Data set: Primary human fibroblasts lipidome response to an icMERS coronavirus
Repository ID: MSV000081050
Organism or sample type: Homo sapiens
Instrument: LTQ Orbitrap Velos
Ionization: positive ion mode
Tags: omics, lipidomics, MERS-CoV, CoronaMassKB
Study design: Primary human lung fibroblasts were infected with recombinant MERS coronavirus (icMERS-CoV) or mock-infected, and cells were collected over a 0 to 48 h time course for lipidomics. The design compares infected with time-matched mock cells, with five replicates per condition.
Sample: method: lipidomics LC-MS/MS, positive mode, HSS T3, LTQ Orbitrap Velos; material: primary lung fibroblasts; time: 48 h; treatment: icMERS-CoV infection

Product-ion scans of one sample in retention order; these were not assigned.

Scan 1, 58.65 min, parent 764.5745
183.9942 88
184.9896 32
185.9910 35
186.9826 8
236.1925 7
264.2208 31
378.3011 100
387.3626 38
392.3943 3
404.3621 2
406.4222 8
572.6376 2
579.6288 9
584.6541 57
586.7046 13
602.6631 21
623.7007 6
663.5652 6
664.5758 12
665.4942 7
721.7410 3
746.6599 17

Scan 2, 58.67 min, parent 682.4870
248.2854 4
279.2915 4
343.3569 11
398.3784 7
441.5067 4
442.4696 6
473.8197 7
478.5332 5
537.7497 5
551.8041 6
555.0386 14
562.8317 25
563.7863 4
584.7885 22
604.7154 5
607.7097 6
608.4167 6
628.9998 4
663.7957 15
664.7461 42
665.6503 100
673.7444 8

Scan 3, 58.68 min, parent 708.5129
104.0750 2
106.9697 2
158.1320 2
184.0731 3
252.1562 2
316.6910 2
376.1740 2
383.1194 3
440.2082 7
454.4001 2
495.2660 29
496.2704 57
500.3945 2
551.3304 27
552.3338 100
607.3931 9
608.3969 53
664.4572 10

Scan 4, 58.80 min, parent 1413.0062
644.0028 35
720.8295 46
748.0840 31
782.5352 20
793.6356 9
801.6467 13
890.9688 8
1041.4159 37
1047.6809 100
1095.2264 30
1208.8809 27
1210.9806 17
1284.4784 53
1286.9775 35
1371.3037 23

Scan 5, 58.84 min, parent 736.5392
124.9997 3
184.0737 100
185.0773 24
186.0781 11
294.3159 13
295.3192 15
296.3226 4
736.5499 2

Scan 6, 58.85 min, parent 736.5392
184.0417 100
185.0361 23
186.0157 6
295.3669 24
296.3381 5
449.4476 2
607.5864 2
663.5330 25
718.7894 1

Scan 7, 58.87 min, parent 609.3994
282.2794 3
310.3107 2
325.3215 2
343.3317 3
353.3532 1
371.3632 3
439.2084 1
440.2066 8
441.2100 11
495.2663 6
496.2702 47
497.2728 100
552.3334 11
553.3360 56
591.5817 2
609.3986 10

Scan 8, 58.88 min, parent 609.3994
221.1691 2
281.1453 2
355.1356 35
371.2139 1
496.4256 6
497.4062 10
551.7440 3
552.4926 24
553.4469 100
554.2844 1
577.1965 2
591.7048 6

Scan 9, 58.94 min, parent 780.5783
91.0543 3
93.0696 4
95.0853 4
107.0857 3
119.0860 3
121.1009 5
146.9819 6
184.0737 74
294.3163 5
295.3192 5
387.2900 50
388.2934 100
389.2968 70
390.3080 4
392.2922 12
393.2965 17
394.2982 10
416.3238 4
575.4976 3
597.4828 9
639.5721 10
721.4801 4

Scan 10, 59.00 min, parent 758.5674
183.9703 100
294.2928 1
489.3499 3
574.6512 2
575.6695 2
617.6377 60
633.6849 2
634.6269 2
659.6080 4
660.6376 4
697.7581 2
698.5769 14
699.5795 5

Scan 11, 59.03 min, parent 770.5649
93.0699 2
95.0855 3
107.0857 2
109.1014 2
121.1015 2
123.1171 1
125.0002 3
135.1173 1
146.9824 1
184.0739 100
185.0776 1
205.1958 2
267.2689 1
271.2428 2
332.2959 2
341.3061 21
395.3172 2
629.5522 29

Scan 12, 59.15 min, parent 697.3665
209.2092 1
223.1405 1
305.2960 21
323.3320 100
340.0225 28
573.5841 1
677.6963 1
679.7854 17
680.4227 42

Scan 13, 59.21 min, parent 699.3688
179.2069 2
181.1989 2
207.2430 2
209.2656 3
221.1756 1
249.2018 1
306.3221 9
307.3475 10
323.3181 84
324.3532 41
325.3295 53
340.0283 17
341.1027 15
342.0108 22
440.3896 1
680.4817 4
681.7074 25
682.4188 100

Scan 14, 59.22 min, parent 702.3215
266.3310 1
311.2627 2
313.2460 2
339.3019 25
364.2874 100
390.3629 11
392.2809 20
684.6067 17

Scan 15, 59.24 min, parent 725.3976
361.3776 17
362.3578 7
364.2614 50
365.3878 32
386.2650 13
578.6974 5
583.6357 3
584.6192 7
599.6173 9
600.5811 79
601.6301 24
605.6846 4
626.6436 3
627.6660 25
666.5885 57
667.5383 4
669.6145 3
681.5648 100
682.5682 53
706.7383 7
707.6514 16
708.5383 3

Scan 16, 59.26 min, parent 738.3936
91.0544 2
95.0851 5
97.1012 4
120.9662 7
121.1007 3
123.1176 3
125.0005 5
135.1174 3
146.9821 18
164.0088 9
184.0738 100
185.0774 39
186.0781 36
187.0815 7
264.2685 4
293.2851 6
296.3253 3
305.0501 3
441.2369 5
449.7890 2
554.8336 3
603.7292 3

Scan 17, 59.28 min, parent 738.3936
164.0033 3
184.0935 39
184.9917 14
186.0590 9
280.3527 4
361.3080 26
378.2999 100
400.3925 7
459.4705 4
482.5541 9
484.3649 4
592.6836 4
597.6437 9
613.7073 18
614.6797 56
640.6007 5
679.6682 36
682.9021 5
693.7620 4
695.6027 86
720.6974 25
721.7643 11

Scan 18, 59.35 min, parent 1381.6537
388.2790 12
596.5167 5
718.5674 8
731.4464 3
771.4897 3
797.8912 5
813.6525 6
815.9878 11
834.6597 6
986.8955 4
1015.0083 16
1015.9146 83
1017.0035 31
1072.9414 9
1076.8866 5
1099.8767 4
1177.8800 100
1178.9944 34
1338.6436 8
1362.7374 6

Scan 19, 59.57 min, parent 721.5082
124.9998 2
184.0738 100
185.0773 20
186.0779 10
371.0475 14
580.5394 14

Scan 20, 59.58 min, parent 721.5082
184.0371 55
185.0384 13
186.0504 5
371.1253 48
480.4016 2
579.7903 12
580.6896 100
597.7637 4
606.7008 1
661.5995 1
663.8154 1
702.8914 1
703.8294 1
704.7633 2

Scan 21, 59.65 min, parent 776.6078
183.9749 100
184.9871 24
185.9899 5
385.3127 4
392.3134 13
634.7288 2
635.6993 5
651.6671 4
652.6434 6
653.7463 2
732.5920 6
733.6128 21
758.7721 3

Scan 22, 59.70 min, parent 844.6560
184.0749 6
659.7311 100
660.5393 1
703.8682 2
721.6220 2
784.6354 3
785.7222 17
786.8602 10
801.7526 4
826.9312 3

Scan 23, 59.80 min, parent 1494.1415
605.6333 19
606.6418 51
607.7597 27
707.7025 5
718.8736 5
719.7590 19
733.9020 21
734.7017 70
735.8205 10
745.8187 9
746.8289 18
747.9401 17
748.8595 17
760.6530 100
761.6993 6
762.7900 6
774.7736 25
775.7962 17
776.7903 19
788.9185 6
917.6309 6
1435.2617 6

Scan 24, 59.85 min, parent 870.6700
184.0755 5
310.0811 2
478.5668 3
504.6661 2
588.5609 2
606.8451 4
645.6554 3
684.8486 6
685.8378 100
687.6246 1
729.8963 6
767.0676 2
772.9518 2
783.7726 2
785.9554 1
807.5931 2
810.5716 12
811.7295 7
812.8174 22
827.7066 6
834.8913 3
852.8796 8

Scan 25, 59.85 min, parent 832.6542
124.9999 3
146.9821 25
164.0102 1
184.0738 100
185.0769 2
246.0896 4
341.3042 3
355.0658 1
368.2393 1
465.8856 1
489.2418 2
491.2514 1
627.5351 9
649.5167 57
684.6525 1
773.5054 11
832.6646 54

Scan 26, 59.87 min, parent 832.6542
184.0286 7
465.4304 2
466.4797 2
647.7680 7
649.6087 19
691.7922 1
773.5682 100
774.7009 8
789.6597 2
814.8521 3
815.8421 1

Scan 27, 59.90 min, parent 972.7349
264.1801 1
612.6880 3
630.7313 78
634.4499 1
648.8075 11
790.9363 2
792.7738 5
810.6812 7
897.0273 2
930.1656 1
954.8099 100
955.4496 3

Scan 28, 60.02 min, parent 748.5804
184.0097 36
185.0065 1
364.3212 1
605.7189 9
606.7324 21
607.6741 100
624.7225 1

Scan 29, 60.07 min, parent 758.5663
184.0256 100
366.3713 1
393.4740 1
489.3571 3
574.6775 1
575.7195 1
616.9746 2
617.7353 12
633.6832 4
634.7047 3
659.7009 5
660.7761 5
697.7181 1
698.6739 11
699.6264 5
739.7924 1
740.9725 1

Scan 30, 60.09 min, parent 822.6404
184.0254 56
184.9843 6
186.0475 1
508.4416 1
639.6798 13
681.7208 100
763.6689 60

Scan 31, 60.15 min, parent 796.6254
184.0279 100
185.0125 4
482.4421 1
526.4301 1
527.4659 2
613.6254 10
655.6794 92
737.6133 45
752.7267 1
778.7252 2

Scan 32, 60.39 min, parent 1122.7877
264.3275 3
600.8127 6
618.7674 78
619.5256 2
636.7159 13
780.8880 5
798.8079 5
942.9600 16
960.8907 12
1062.3120 2
1090.6913 1
1095.6993 1
1104.9481 100
1105.7489 2
1108.2008 1

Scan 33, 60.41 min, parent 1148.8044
476.9307 22
556.5452 25
587.3527 25
626.7287 52
633.0755 77
661.8322 52
740.8292 43
757.8796 29
766.7316 16
787.8803 47
806.9431 42
821.6663 35
850.7444 40
860.7971 24
880.2213 24
985.1221 22
986.7198 88
1006.8657 93
1029.8077 24
1087.2336 24
1130.9382 100
1131.8177 42

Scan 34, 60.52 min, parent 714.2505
207.0256 5
221.1243 2
222.9968 4
237.0646 100
311.1024 18
355.1214 8
371.2095 14
385.1883 6
429.2622 2
445.1712 5
459.2543 4
533.2712 5
551.6299 1
607.3568 3
655.6497 5
695.9083 2
696.8763 2
697.7221 1

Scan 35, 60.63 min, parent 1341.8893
616.6246 11
632.6478 22
714.6857 16
734.7488 12
755.4921 14
808.7723 11
954.0199 10
957.0423 6
957.9039 12
959.1102 13
1112.2184 6
1120.0585 17
1121.2471 31
1126.2180 10
1138.1639 13
1138.8685 6
1178.3217 17
1180.0605 19
1284.2229 11
1289.2875 11
1306.0588 16
1324.0903 100

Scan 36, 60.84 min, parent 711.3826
139.0906 1
223.1923 1
318.3370 1
319.3350 25
337.3175 100
340.0147 25
564.5623 30
565.6805 8
585.6368 1
586.6002 22
587.6122 6
665.8668 2
666.6539 3
693.0289 6
694.2740 55
694.9293 2

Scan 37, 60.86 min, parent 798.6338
184.0074 100
184.9875 18
185.9838 3
511.4967 1
614.6700 2
615.7072 1
657.7100 11
737.5631 1
738.6600 12
739.6052 8
755.5833 2

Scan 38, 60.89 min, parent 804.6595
120.9663 22
145.9980 6
146.9819 5
164.0086 32
184.0737 100
185.0772 9
186.0780 6
262.2536 4
264.2696 3
307.2996 5
308.3030 4
413.3059 8
415.2793 6
491.2539 5
492.2579 7
493.2625 4
621.4821 4
641.5806 5
662.5585 10
663.5613 18
760.5352 14
761.5380 25

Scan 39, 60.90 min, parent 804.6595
184.1247 11
385.3412 11
387.4073 4
390.4030 5
392.3328 86
413.4568 38
415.3444 9
418.4077 12
420.3857 34
446.4962 5
510.3754 6
605.6778 16
619.6841 61
663.7554 18
681.6809 9
745.6719 28
746.7062 55
760.7360 31
761.6752 100
762.7109 11
786.8629 23
787.9807 4

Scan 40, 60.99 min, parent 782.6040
184.0075 7
294.3222 2
295.3183 2
389.3924 26
390.3706 44
391.3976 25
392.3711 80
393.3432 100
394.3286 43
577.6746 1
599.6160 15
640.8575 2
641.7111 25
722.8832 19
723.6323 74
739.6766 1
763.7517 11
764.7191 22

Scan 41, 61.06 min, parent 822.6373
184.0115 100
185.0185 3
639.7829 6
681.7415 12
762.8078 3
763.7026 25

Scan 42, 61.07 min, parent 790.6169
184.0040 100
184.9932 19
186.0663 5
605.6388 28
649.6956 2
731.6017 3
747.6721 3
773.1856 1

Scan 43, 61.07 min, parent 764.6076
125.0001 3
184.0738 100
185.0773 24
186.0780 10
294.3161 21
295.3192 20
296.3226 4

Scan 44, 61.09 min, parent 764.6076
183.9752 100
184.9800 25
185.9939 7
294.3116 5
295.2816 6
525.4543 1
640.7072 1
721.6742 2
746.8544 1

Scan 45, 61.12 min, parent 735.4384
184.0286 100
185.0101 21
186.0119 3
266.3241 1
322.0558 18
323.0685 5
361.3964 7
362.4459 25
371.1602 1
379.4394 29
380.4212 70
497.4015 1
589.7334 7
590.7060 5
611.6606 14
612.7173 9
701.4730 1
716.1125 1
717.8538 3
718.8245 10
719.5053 24

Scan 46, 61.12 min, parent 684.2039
149.0455 35
167.0561 6
207.0332 6
221.0854 51
223.0646 8
225.0439 36
239.0959 20
267.0002 6
281.0522 18
285.0107 24
299.0629 18
341.0191 96
342.0194 10
355.0715 74
356.0721 9
359.0296 100
360.0299 11
400.9863 17
418.9970 7
429.0902 45
430.0913 7
475.0052 8

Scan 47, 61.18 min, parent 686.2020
149.0455 80
221.0855 78
222.0859 27
223.0799 20
225.0441 63
226.0440 20
239.0959 29
281.0522 25
285.0107 41
299.0629 25
341.0192 98
342.0195 71
343.0173 80
355.0717 61
356.0722 47
357.0694 52
359.0298 100
360.0300 72
361.0276 86
402.9846 19
430.0912 22
431.0890 31

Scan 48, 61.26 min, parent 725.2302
146.9820 100
156.8416 8
184.0735 98
185.0771 46
186.0777 53
187.0818 12
235.0243 7
263.0638 7
305.3778 6
361.2778 8
364.2625 10
391.6583 7
427.8507 6
542.4908 31
563.9011 8
579.5351 31
600.5607 7
601.5183 27
605.5521 8
625.2446 7
636.3396 6
691.2776 7

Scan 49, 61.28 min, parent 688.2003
149.0452 49
151.0417 21
221.0849 42
223.0810 37
225.0442 27
227.0399 27
341.0182 32
342.0185 33
343.0161 90
344.0164 38
345.0146 33
355.0711 22
356.0717 23
357.0684 72
358.0688 31
359.0346 34
360.0290 36
361.0265 100
362.0269 39
363.0244 40
431.0874 38
433.0868 32

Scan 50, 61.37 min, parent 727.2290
164.0225 3
414.4471 15
415.2947 4
416.1209 3
433.4271 3
475.5037 3
580.7580 8
585.6444 4
586.7884 6
601.9475 6
602.6882 54
603.7415 12
628.7474 6
629.7448 6
667.7496 21
668.7135 13
669.8035 10
671.8078 4
683.6391 100
684.7048 52
708.8224 4
709.8302 8

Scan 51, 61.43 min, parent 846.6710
184.0605 26
399.2728 3
464.4620 4
490.5103 3
506.4409 2
564.4293 1
578.4488 2
608.6474 2
659.7667 5
660.9133 9
661.7425 100
662.5907 3
663.7258 5
684.7592 2
704.4235 4
705.6920 11
723.5368 8
786.8416 13
787.6813 78
788.7233 46
803.7377 15
828.7047 16

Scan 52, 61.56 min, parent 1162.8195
265.1996 4
615.8760 6
616.6254 3
657.7661 3
658.9268 5
730.6279 6
743.0693 4
797.7426 6
810.8512 6
824.7859 4
892.9414 4
959.7990 5
998.2237 17
998.9094 26
1000.0138 65
1000.9836 100
1002.1146 10
1053.8519 5
1145.0273 22
1145.8170 4

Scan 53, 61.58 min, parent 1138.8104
264.2423 2
615.7515 2
616.9031 2
632.8047 20
633.7900 32
634.8051 38
650.8333 2
651.8163 4
652.7836 6
794.9591 1
795.9965 4
796.9514 7
812.9668 2
814.8192 2
956.8723 1
957.9835 3
958.9210 20
975.8499 3
976.9759 11
1119.0817 1
1120.9426 100
1121.8318 2

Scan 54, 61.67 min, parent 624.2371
147.0663 5
149.0455 34
167.0561 6
207.0333 9
209.0125 3
221.0854 100
222.0859 12
225.0439 52
226.0439 6
239.0959 40
240.0966 5
281.0522 25
282.0527 4
295.1042 64
296.1051 12
299.0629 23
300.0633 4
313.1151 7
355.0716 8
359.0299 3
369.1235 29
370.1244 7

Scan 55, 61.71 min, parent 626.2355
149.0453 53
151.0417 11
167.0557 10
207.0331 11
221.0850 100
222.0856 29
223.0815 36
225.0436 77
226.0438 19
227.0398 30
239.0955 41
240.0964 11
241.0923 18
281.0515 20
282.0520 10
283.0487 15
295.1036 26
296.1053 13
297.1014 22
299.0623 23
301.0595 17
371.1211 10

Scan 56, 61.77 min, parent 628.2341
221.1034 21
222.1162 13
223.0790 28
224.0850 8
269.2538 13
287.2260 9
295.1325 11
296.1362 13
297.1381 35
298.1240 13
299.1378 12
341.3807 100
342.3958 18
370.2238 11
371.2065 34
372.1919 18
373.1796 19
445.2699 8
447.2106 9
609.6926 9
610.6544 35
611.3212 58

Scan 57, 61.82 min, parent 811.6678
184.0385 25
605.7326 1
627.6911 18
628.6859 11
751.6655 100
752.6151 56
793.7789 5

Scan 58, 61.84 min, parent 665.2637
288.3026 2
327.2582 2
341.4080 5
342.4024 6
344.3832 4
365.4489 2
483.6534 2
551.4692 2
552.4280 8
553.4077 20
566.5723 3
606.8472 2
607.8164 9
608.5506 44
609.5244 100
617.8499 3
629.6813 3
630.6548 8
646.7859 18
647.7427 30
648.7003 30
655.8172 2

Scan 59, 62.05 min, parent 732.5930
184.0063 31
339.3101 3
340.3051 4
341.3328 2
392.3568 10
393.3603 15
394.3535 9
591.6609 100
714.6898 4

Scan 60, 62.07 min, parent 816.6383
184.0025 100
184.9926 28
186.0150 8
551.5084 1
552.5294 2
633.7174 2
756.5453 1
757.6406 28
773.6989 2
798.7964 4

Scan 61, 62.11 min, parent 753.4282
361.3353 11
362.3270 7
364.3207 7
365.4322 4
390.3912 3
392.3734 52
393.3522 26
414.3248 14
441.3043 4
459.3502 4
606.7579 4
611.7253 5
612.7137 5
627.6987 6
628.6823 70
629.6635 27
693.6799 4
694.5851 4
709.6730 100
710.6737 47
734.6865 9
735.7491 10

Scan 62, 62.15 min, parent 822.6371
183.9661 100
510.4662 2
639.6569 3
681.6971 1
762.6655 15
763.6644 21

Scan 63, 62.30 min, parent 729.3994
167.1789 12
251.1525 9
352.3185 31
354.1512 10
390.4097 19
391.3937 44
419.2615 10
516.7828 12
529.7959 11
581.6746 8
597.9379 9
605.8705 26
612.9042 10
631.7767 11
669.7177 18
670.6786 21
682.4568 9
685.9237 12
686.7486 38
710.9652 21
711.9781 100
712.6862 30
